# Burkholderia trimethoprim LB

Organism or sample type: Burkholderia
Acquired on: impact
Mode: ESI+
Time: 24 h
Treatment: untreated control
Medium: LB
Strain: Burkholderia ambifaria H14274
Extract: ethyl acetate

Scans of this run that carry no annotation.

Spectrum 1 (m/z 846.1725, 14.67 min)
m/e	rel. int.
350.2582	10000
350.7596	3943
351.2607	1190
359.2611	268
515.3945	4666
515.8964	3269
516.3978	1112
680.5342	378

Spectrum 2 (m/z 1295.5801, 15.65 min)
m/e	rel. int.
659.2872	10000
659.7881	243
660.2908	3330
661.2933	760
977.4341	1864
977.9371	1758
978.4401	958
978.9402	464
1292.5769	337
1293.0791	680
1293.5809	596
1295.5848	6377

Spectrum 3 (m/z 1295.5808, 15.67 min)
m/e	rel. int.
659.2872	10000
659.7897	234
660.2908	3516
661.2940	715
977.4359	1458
977.9356	1450
978.4390	850
978.9401	325
1292.5753	445
1293.0796	895
1293.5798	942
1293.9177	206
1295.5845	4939

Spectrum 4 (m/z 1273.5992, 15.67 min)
m/e	rel. int.
581.2429	1439
582.2467	465
637.3056	10000
638.3093	3457
639.3134	664
1273.6021	5073

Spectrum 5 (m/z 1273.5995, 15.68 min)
m/e	rel. int.
581.2435	1469
582.2468	449
637.3055	10000
638.3093	3469
639.3120	677
1273.6045	4719

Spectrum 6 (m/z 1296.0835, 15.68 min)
m/e	rel. int.
659.2870	10000
659.7874	254
660.2903	3350
661.2937	762
977.4350	1306
977.9382	1449
978.4398	754
978.9418	352
1292.5745	374
1293.0775	629
1293.5786	844
1294.0862	357
1294.2487	242
1294.5825	394
1296.0842	2998

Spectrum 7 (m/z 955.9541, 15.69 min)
m/e	rel. int.
525.1831	226
581.2437	2686
582.2484	850
637.3048	10000
638.3088	3389
639.3107	734

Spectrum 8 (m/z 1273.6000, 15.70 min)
m/e	rel. int.
581.2424	1428
582.2470	384
637.3054	10000
638.3090	3318
639.3131	670
1273.6031	5552

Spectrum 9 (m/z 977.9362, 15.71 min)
m/e	rel. int.
637.3035	209
659.2877	10000
660.2905	3701
661.2941	756
931.4910	201
974.4208	344
974.9302	739
975.4338	582
977.9376	8296

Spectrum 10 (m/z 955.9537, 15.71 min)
m/e	rel. int.
525.1794	214
581.2440	2625
582.2479	940
637.3051	10000
638.3077	3940
639.3092	793

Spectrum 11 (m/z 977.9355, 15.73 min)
m/e	rel. int.
659.2867	10000
660.2892	3564
661.2931	700
974.9291	359
975.4307	207
977.9360	7603

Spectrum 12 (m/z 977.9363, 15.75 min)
m/e	rel. int.
659.2860	10000
660.2900	3528
661.2951	820
974.9296	230
977.9369	7939

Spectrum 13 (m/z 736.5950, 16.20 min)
m/e	rel. int.
245.1587	247
378.2896	2173
378.7910	970
379.2928	225
381.2975	10000
382.3011	1942
557.4427	1105
557.9449	811
558.4462	286
563.5029	839
564.5068	315

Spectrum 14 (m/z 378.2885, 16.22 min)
m/e	rel. int.
95.0852	726
112.0281	1691
131.0017	3538
149.0130	1021
223.0493	991
245.1621	469
323.2261	2286
324.2304	469
341.2385	2061
359.2484	1281
378.2897	10000

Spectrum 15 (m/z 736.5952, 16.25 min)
m/e	rel. int.
245.1588	229
325.2733	254
378.2897	1837
378.7911	1056
379.2932	366
381.2981	10000
382.3008	2018
557.4417	1344
557.9440	997
558.4459	383
563.5034	2264
564.5073	949
565.5102	233

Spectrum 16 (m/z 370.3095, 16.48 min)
m/e	rel. int.
136.9314	1226
154.9415	445
173.0845	536
192.9575	448
370.3112	10000

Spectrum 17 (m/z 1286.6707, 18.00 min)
m/e	rel. int.
565.2463	434
621.3094	4482
622.3120	1516
666.3654	10000
667.3696	3340
668.3739	723

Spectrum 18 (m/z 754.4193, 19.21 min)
m/e	rel. int.
195.0034	4982
754.4206	10000

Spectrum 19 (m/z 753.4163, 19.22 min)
m/e	rel. int.
195.0033	1776
563.5002	296
753.4197	10000

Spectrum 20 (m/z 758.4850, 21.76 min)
m/e	rel. int.
91.0541	465
119.0857	10000
120.0891	834
195.0032	4812
563.5037	430
713.4248	1417
714.4283	652
758.4907	2261
